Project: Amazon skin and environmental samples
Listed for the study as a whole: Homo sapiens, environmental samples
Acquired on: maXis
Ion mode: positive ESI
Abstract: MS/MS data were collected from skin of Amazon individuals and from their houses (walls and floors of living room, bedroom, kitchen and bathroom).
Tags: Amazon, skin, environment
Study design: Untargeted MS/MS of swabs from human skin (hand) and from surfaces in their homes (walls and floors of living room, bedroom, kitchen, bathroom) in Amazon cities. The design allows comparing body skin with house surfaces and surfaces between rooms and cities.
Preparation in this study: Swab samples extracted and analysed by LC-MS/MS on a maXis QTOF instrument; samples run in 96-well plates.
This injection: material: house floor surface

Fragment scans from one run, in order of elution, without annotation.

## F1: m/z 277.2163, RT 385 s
strong (>30%): 95.0837 277.2184
medium (5-30%): 95.0507 107.0870 121.0996 123.1185 133.0981 139.1117 147.1191 149.0230 161.0967 161.1293 167.0386 167.1080 179.1812 189.0805 205.0971 216.1813 217.0474 217.1909 219.2201 241.1994

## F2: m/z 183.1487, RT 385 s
strong (>30%): 156.1367 157.1421 183.1474
medium (5-30%): 85.0687 97.0987 99.0418 109.0669 111.0901 111.9425 123.0486 123.0788 125.0628 125.1340 137.1015 141.1071 146.1027 147.0847 153.0560 165.0914 169.0901
weak (<5%): 165.1299

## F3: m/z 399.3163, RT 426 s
strong (>30%): 399.3107
medium (5-30%): 109.1000 133.1025 135.1193 136.1241 145.0998 149.1283 171.0993 189.1707 191.1799 195.1374 209.1518 300.1678 312.0983 343.6920 365.3207 381.3529 382.3369 397.2339 397.2945
weak (<5%): 175.1510 363.3255

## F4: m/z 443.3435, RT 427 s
strong (>30%): 107.0855 109.0988 119.0873 133.0987 135.1161 161.1323 165.1655 177.1253 203.1786 248.1588 255.1726 259.1736 265.2518 285.2227 339.2934 399.3197 409.3174 425.3398 427.3102 427.3591 428.3607 441.3354

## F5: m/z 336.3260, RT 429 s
strong (>30%): 85.0998 95.0851 97.0992 109.1050 133.0855 296.2000 319.2962 336.3306
medium (5-30%): 81.0700 97.0653 105.0681 125.1295 137.0980 151.0980 177.1194 183.0497 207.2149 223.0929 237.2317 253.1982 267.1619 294.3178

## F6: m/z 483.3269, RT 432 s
strong (>30%): 483.3291
medium (5-30%): 108.0912 121.1061 133.0835 165.1313 177.1236 184.0840 227.0775 237.1323 250.1610 283.1841 361.1532 363.2588 445.3759 449.3072 465.3392 467.3465 469.3596 480.3087 481.3012 481.3158 481.3551

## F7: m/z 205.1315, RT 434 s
strong (>30%): 87.0455 149.0207 178.1287 205.1327
medium (5-30%): 101.0605 127.1096 131.0782 144.0600 144.0971 146.1337 158.0742 160.0876 163.0999 164.1222 172.1019 176.0783 177.0954 187.1498 189.1732

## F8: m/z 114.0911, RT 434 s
strong (>30%): 114.0918
medium (5-30%): 82.5335

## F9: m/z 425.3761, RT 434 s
strong (>30%): 85.0979 109.1000 111.1114 121.1029 123.1133 127.1116 159.1146 163.1504 173.1310 191.1813 213.1286 215.1417 217.1915 425.3741
medium (5-30%): 95.0838 148.0699 182.0852 203.1794 234.2366 285.1811 407.3334 423.2858

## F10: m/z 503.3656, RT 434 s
strong (>30%): 87.0455 111.1214 115.0741 125.0960 137.1079 157.1321 175.1312 176.0809 204.1536 235.1281 267.2884 309.2082 309.2425 439.3666 467.3137 471.3060 485.3245 489.3372 500.3706 501.1641 501.2842 501.3592

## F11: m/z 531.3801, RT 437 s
strong (>30%): 531.3873
medium (5-30%): 121.1017 191.1818 192.1819 299.1736 326.1358 327.2605 339.2544 401.2906 405.1284 423.3290 469.3307 485.3490 493.3260 497.3623 510.3677 511.3330 513.3594 514.3884 528.3514 529.3560 529.4077

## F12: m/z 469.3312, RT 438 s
strong (>30%): 109.1028 111.1178 151.1154 205.1566 238.1434 253.1631 265.1523 295.2254 316.1729 391.3472 395.2552 449.3268 450.3029 451.3163 451.3722 453.2982 453.3430 467.3108 469.3292
medium (5-30%): 131.0850 135.0523 425.3332

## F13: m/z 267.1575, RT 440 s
strong (>30%): 267.1567
medium (5-30%): 98.9864 101.0581 119.0844 126.0898 150.1017 157.0961 161.1384 172.0960 176.1207 183.1681 185.0699 187.1418 196.1739 208.1031 212.1403 223.1582 226.1230 231.1429 233.1511 245.1150 249.1183

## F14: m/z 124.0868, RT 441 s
strong (>30%): 124.0863
medium (5-30%): 123.0847 123.1206 124.0356

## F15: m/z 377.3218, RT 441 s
strong (>30%): 375.3077 377.3248
medium (5-30%): 89.0627 95.0507 109.0627 149.0271 151.0789 161.0880 175.1459 193.1506 195.1229 197.1302 207.1749 215.1011 265.2612 291.1932 331.2215 349.2318 350.3323 359.3271 361.2931 363.3091

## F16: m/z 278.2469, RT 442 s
strong (>30%): 149.0252 205.0877 278.2463
medium (5-30%): 93.0687 99.1150 107.9383 109.1001 111.0796 120.9661 123.0809 135.1194 150.0269 177.1644 199.1505 220.1157 223.0988 225.1643 232.0807 237.1047 246.0371 257.1582 266.1750

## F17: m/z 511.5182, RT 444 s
strong (>30%): 256.2632 257.2681
medium (5-30%): 135.1193 508.3398 509.3304
weak (<5%): 127.1119 141.1684 161.1307 171.1227 173.1352 193.1284 206.1259 237.2235 256.3055 258.2645 267.1375 267.1669 272.2384 273.1445 279.2367 311.1858 367.2916

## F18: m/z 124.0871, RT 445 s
strong (>30%): 124.0874
medium (5-30%): 107.0868

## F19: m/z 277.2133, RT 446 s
strong (>30%): 149.0238 277.2115
medium (5-30%): 99.0417 149.0949 149.1289 150.0285 167.9827 173.0943 198.1025 205.0889 205.1566 236.9913 252.1962 260.2083

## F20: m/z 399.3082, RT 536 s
strong (>30%): 399.3082
weak (<5%): 107.0952 125.0962 143.0098 144.0673 151.0971 169.0875 172.1021 179.2051 199.0748 222.0815 255.1824 275.2733 293.1390 302.1038 352.1766 363.2645 379.3217 379.3720 380.2748 381.3377 397.3710

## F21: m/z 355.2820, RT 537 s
strong (>30%): 355.2814
weak (<5%): 119.0865 127.1501 146.0161 156.1804 187.1418 196.2129 233.0751 252.0732 289.0923 312.3198 319.6666 321.2360 323.2202 336.2804 336.3243 338.3418 338.3549 344.7287 353.1788 353.2474 353.3569

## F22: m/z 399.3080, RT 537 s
strong (>30%): 399.3080
weak (<5%): 101.0641 101.0960 123.1162 129.0559 153.1617 157.1284 175.0511 187.1309 199.0888 207.0976 246.0901 254.1005 285.1545 299.1630 302.2247 330.2344 381.3104 381.3376 383.3590 397.3242 397.4125

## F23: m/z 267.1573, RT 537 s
strong (>30%): 267.1587
medium (5-30%): 172.0967 186.1130 249.1475
weak (<5%): 98.9851 102.0698 133.0843 143.0882 149.0586 163.0899 168.1400 187.1216 187.1494 191.0983 191.1829 208.0989 209.1166 212.1084 222.0903 240.1973 249.2155 265.1426

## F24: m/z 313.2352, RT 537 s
strong (>30%): 313.2349
medium (5-30%): 85.1016 113.1318 285.7255
weak (<5%): 97.1006 139.9875 155.1040 165.0277 172.1177 179.1358 209.1281 211.1280 211.1713 212.1721 217.1937 240.1449 241.1688 245.1429 249.1025 254.1017 311.1404 311.2509

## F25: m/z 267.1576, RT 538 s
strong (>30%): 267.1560
medium (5-30%): 101.0575 186.1118 249.1452
weak (<5%): 102.0599 126.0965 148.0894 150.0287 172.1360 173.0958 173.1286 181.0434 191.1088 194.0746 200.1253 207.1378 208.0859 208.1105 221.1553 231.1399 250.1571 265.1381

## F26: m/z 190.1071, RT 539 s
strong (>30%): 87.0459 190.1093
medium (5-30%): 106.0834 122.0927 130.0833 148.0870 149.0806 173.0658 173.1024 175.1249 188.1113

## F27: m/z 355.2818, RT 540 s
strong (>30%): 355.2826
medium (5-30%): 353.2085
weak (<5%): 121.0668 125.0962 139.0765 156.0141 195.1091 235.2077 241.1135 276.2123 284.3060 287.0479 287.1287 311.1652 312.1303 316.1436 316.9677 335.7233 337.2038 340.1709 353.1801 353.2725

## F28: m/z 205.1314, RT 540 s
strong (>30%): 205.1326
medium (5-30%): 87.0420 88.0445 101.0602 130.0830 144.1000 149.0175 161.1284 162.1090 163.0850 164.1072 170.0687 176.0971 177.1010 178.1216 188.1007 189.0860 189.1106

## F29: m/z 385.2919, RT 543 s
strong (>30%): 385.2924
medium (5-30%): 97.1014 119.0867 125.0695 127.1076 157.0837 157.1311 177.0931 243.0095 264.2360 271.1411 285.1313 315.2041 335.6942 345.0170 355.2165 367.3337 373.7208 383.2750 383.3376 383.4022
weak (<5%): 284.1284

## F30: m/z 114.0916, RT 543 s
strong (>30%): 114.0917
medium (5-30%): 113.1111 114.0579
weak (<5%): 114.3553

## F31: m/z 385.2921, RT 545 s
strong (>30%): 385.2909
medium (5-30%): 80.9484 86.0654 109.0649 165.0713 185.1349 228.1335 342.1721 343.1142 365.2128 375.2289 383.3268
weak (<5%): 89.0585 97.1007 111.1174 121.1040 240.0774 341.1726 343.2247 355.2314 383.2504 383.4372

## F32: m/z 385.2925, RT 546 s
strong (>30%): 385.2933
medium (5-30%): 117.0905 137.0979 157.0863 158.1020 168.0474 175.0803 188.0896 200.1001 203.1374 207.1379 213.8377 217.1910 231.0917 247.1706 297.2311 339.3428 340.1160 362.1895 365.3831 383.2746 383.3272

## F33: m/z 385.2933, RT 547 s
strong (>30%): 385.2913
medium (5-30%): 177.1088 207.1377 225.0451 311.1931 327.2608 338.3307 383.2061 383.2723 383.3069
weak (<5%): 131.0851 222.9682 242.2321 276.1461 301.2647 324.2611 324.3184 347.1766 351.2110 365.2755 378.2499 383.4471

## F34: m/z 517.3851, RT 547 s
strong (>30%): 233.1159 517.3815
medium (5-30%): 83.0600 97.0634 159.1209 166.1354 194.1660 195.1339 207.1692 213.1433 215.1798 235.1329 261.1394 297.2411 313.1742 371.2305 418.1131 429.2719 479.3405 507.8894 514.4123 515.4078

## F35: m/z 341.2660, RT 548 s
strong (>30%): 341.2659
medium (5-30%): 130.0856 171.1229 174.9881 197.0493 197.0800 205.0829 215.0924 226.0901 233.0631 241.2060 260.1606 266.2173 271.1476 282.1747 288.2447 291.2225 307.1524 325.2680 339.2108 339.2401 339.2877

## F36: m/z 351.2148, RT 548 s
strong (>30%): 351.2144
medium (5-30%): 89.0591 90.9748 109.0628 127.1520 133.0858 134.0839 151.0996 157.0961 186.1126 203.0127 208.1089 254.1102 278.0987 321.3217 333.2995 334.2985 335.2806 335.3271 336.2749 349.1972 349.2461

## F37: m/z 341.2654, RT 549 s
strong (>30%): 341.2663
medium (5-30%): 112.0813 153.1272 183.0901 193.1230 205.1056 205.1340 235.1314 242.1578 243.1240 255.1823 275.0768 280.1379 282.2782 283.2643 290.3445 295.1541 301.1430 302.1453 325.1675 339.1788 339.2144

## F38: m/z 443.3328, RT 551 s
strong (>30%): 441.2990 443.3311
medium (5-30%): 99.1149 109.1000 119.0821 133.0819 158.1092 175.1510 189.0147 192.1433 193.1422 211.1481 215.1924 242.1081 255.1027 287.0609 329.2306 354.3808 424.3881 441.1775 441.3666 441.7965

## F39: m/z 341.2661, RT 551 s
strong (>30%): 341.2652
medium (5-30%): 147.0845 167.0692 183.0953 185.1156 199.0970 201.1585 240.8230 243.1454 259.1319 262.2905 265.0861 270.1203 277.1742 282.2177 289.1902 301.1372 302.2832 309.2133 323.1806 327.2065 339.2621

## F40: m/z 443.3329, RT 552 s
strong (>30%): 443.3347
medium (5-30%): 111.1194 163.1230 216.9244 279.3400 311.3089 383.3215 389.7026 400.2474 441.2993
weak (<5%): 130.0947 180.1805 187.0114 215.1740 250.2114 277.2903 304.2673 356.2024 377.2338 403.2878 424.3517 427.2766

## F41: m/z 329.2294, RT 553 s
strong (>30%): 329.2299
medium (5-30%): 101.0581 133.0339 155.1091 177.0268 185.0861 199.1085 212.1751 231.1248 234.1235 239.1449 251.2093 253.8947 261.0013 270.1598 285.1412 289.1574 295.1882 305.0862 313.1989 314.2094 327.2515

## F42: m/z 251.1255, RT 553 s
strong (>30%): 251.1277
medium (5-30%): 115.0685 123.1162 130.0879 141.0929 147.0678 151.0092 158.0994 159.0833 165.1325 168.0886 181.0755 194.0690 207.0948 209.1569 210.0837 211.0790 211.1281 233.1541 234.1174 235.1680
weak (<5%): 232.1050

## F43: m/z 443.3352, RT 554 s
strong (>30%): 443.3346
medium (5-30%): 237.2611 423.3697
weak (<5%): 89.0585 149.0200 172.0972 177.1143 181.0997 190.1126 197.1694 203.1799 212.0999 217.1647 226.9610 244.2197 256.0853 257.1521 278.1585 287.1423 425.3723 435.7799 441.2946

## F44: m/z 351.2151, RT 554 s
strong (>30%): 351.2146
medium (5-30%): 89.0553 112.1193 113.0601 127.1435 151.0963 185.9988 195.1258 209.1168 214.1082 234.0750 262.1461 272.1602 291.1481 333.2958 333.3242 334.1662 334.2134 335.2791 336.2863 346.7141 349.1978

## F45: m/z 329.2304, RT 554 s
strong (>30%): 329.2291
medium (5-30%): 147.9976 151.1143 153.0954 189.1107 190.1318 195.1063 205.1200 217.1617 245.8815 249.1404 250.0638 263.8871 283.1642 287.1726 293.2107 295.1167 295.1955 296.1866 311.1688 313.2237 327.1973

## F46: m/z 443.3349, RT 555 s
strong (>30%): 443.3327
medium (5-30%): 110.0721 139.0813 164.9538 172.0944 180.1539 189.1244 215.1829 233.1300 241.0888 241.1954 246.1216 254.1135 255.0968 257.1330 299.1570 307.1525 317.2864 424.3259 424.4052 441.3012 441.3614

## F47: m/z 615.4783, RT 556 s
strong (>30%): 615.4794
medium (5-30%): 144.0793 166.1099 177.1149 185.1647 191.1034 233.1239 321.2435 335.2209 343.2211 345.2217 357.2555 371.2347 441.3336 481.3162 513.4065 609.9092 612.4873 612.5992 613.4507 613.4698 613.4871

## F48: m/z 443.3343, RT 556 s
strong (>30%): 443.3347
medium (5-30%): 99.0457 121.1040 139.0718 151.1142 173.1338 177.1088 202.1134 228.1243 230.1978 265.1382 270.1042 277.1414 279.1838 281.0670 305.1487 314.1072 383.3474 424.3558 425.2654 441.3087 441.3531

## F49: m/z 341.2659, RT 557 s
strong (>30%): 341.2662
medium (5-30%): 99.0477 106.0608 111.0901 145.1023 173.0815 198.1923 236.1629 267.2140 301.1396 302.0727 317.1516 324.2254 339.1763 339.2552 339.3449
weak (<5%): 165.1248 183.0982 230.1676 271.2784 298.8886 339.3060

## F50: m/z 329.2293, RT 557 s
strong (>30%): 329.2283
medium (5-30%): 171.1124 183.0901 183.1358 211.1454 233.1025 240.2744 244.1511 247.1704 267.1555 289.1161 289.1533 290.1649 293.2139 295.1913 306.7100 313.1496 327.1349 327.1709 327.2125 327.2571 327.3903

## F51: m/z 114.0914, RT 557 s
strong (>30%): 114.0919
medium (5-30%): 113.6484 114.5275
weak (<5%): 114.1576

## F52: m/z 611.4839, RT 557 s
strong (>30%): 371.2387 609.4694 611.4862
medium (5-30%): 113.1319 137.1048 189.0695 199.1674 257.1934 297.2672 305.1672 339.2437 355.2799 357.2950 363.1092 399.2708 421.2817 477.4116 575.4402 592.4410 604.4776 608.3970 608.6491

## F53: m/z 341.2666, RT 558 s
strong (>30%): 341.2663
medium (5-30%): 111.0963 155.1412 174.1003 183.0766 205.0839 227.0476 227.1045 239.1263 256.2632 257.1040 270.1172 301.1060 301.1438 302.1417 307.1940 309.2043 317.9344 323.1916 325.2319 339.1661 339.2470

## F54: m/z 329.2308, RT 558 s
strong (>30%): 329.2296
medium (5-30%): 98.9844 121.1017 140.0770 144.1102 149.0950 188.0103 197.1161 199.1000 209.1137 234.1660 246.1525 249.1088 252.1237 268.1636 275.2053 289.1566 290.1505 294.1837 307.1661 311.2246 327.3699

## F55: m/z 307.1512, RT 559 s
strong (>30%): 91.0563 151.0994 221.0487 231.1428 241.1410 291.2537 305.1609 307.1534
medium (5-30%): 89.0603 119.0909 133.0889 155.1065 191.9947 219.2053 220.0597 240.0802 241.1071 251.1272 291.1579 292.1561 305.1317 305.3071

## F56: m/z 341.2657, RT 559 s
strong (>30%): 341.2648
medium (5-30%): 124.0864 167.0384 205.0798 213.0474 221.1934 250.1546 261.1841 286.1152 297.7072 301.1472 309.2041 325.1457 339.1700 339.2068 339.2494
weak (<5%): 151.1141 225.1373 257.1070 298.3627 339.3203

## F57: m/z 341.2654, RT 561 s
strong (>30%): 341.2657
medium (5-30%): 90.9766 155.1089 201.1304 201.1699 251.0768 255.0710 284.2889 289.1768 291.2053 293.2035 299.1324 301.1426 305.1725 307.2043 310.1662 325.1964 325.3824 339.2691
weak (<5%): 179.0879 242.1268 339.1833

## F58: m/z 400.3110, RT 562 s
strong (>30%): 400.3127
medium (5-30%): 97.1025 101.0969 142.0556 157.0362 168.1194 215.1768 230.9946 232.1200 233.0811 254.1036 279.1637 289.0821 299.1585 331.1417 333.2127 352.2510 356.1346 373.1825 398.1856 398.3430 398.7729

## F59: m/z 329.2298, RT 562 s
strong (>30%): 329.2292
medium (5-30%): 99.0457 173.0552 175.1458 186.9487 212.0620 228.1362 231.0672 233.0963 263.1155 267.1520 271.1539 285.1074 293.1661 293.2614 295.1880 301.0541 306.0347 312.2354 327.1240 327.2205 327.3868

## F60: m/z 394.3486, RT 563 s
strong (>30%): 394.3483
medium (5-30%): 133.0873 377.3276
weak (<5%): 81.0695 105.0804 113.1357 119.0910 151.1510 172.0943 194.1190 195.1222 226.9549 253.1636 256.0916 271.2590 290.1425 322.2521 324.2698 377.2902 378.3208 379.3098 392.2137

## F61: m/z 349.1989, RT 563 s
strong (>30%): 347.1823 349.1974
medium (5-30%): 89.0585 117.0884 144.1175 151.0973 162.9962 177.1142 212.0825 241.0888 263.1190 265.1028 273.2205 291.1571 318.1227 329.2168 333.2050 333.3045 334.2952 335.2754 347.1472 347.2102

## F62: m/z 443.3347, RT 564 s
strong (>30%): 443.3364
medium (5-30%): 87.0642 136.0871 237.1752 245.2302 247.1017 269.0402 373.1828 441.2146 441.3494
weak (<5%): 121.0668 151.0800 230.2069 233.0813 245.1835 255.1125 281.0638 285.1613 307.1454 345.3603 381.9825 441.3146

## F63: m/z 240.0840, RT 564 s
strong (>30%): 158.0809 158.1219 168.1375 172.0974 173.1016 180.0604 195.0868 198.0999 200.1225 240.0868
medium (5-30%): 169.0772 186.8809 196.1628 223.1345 224.1126
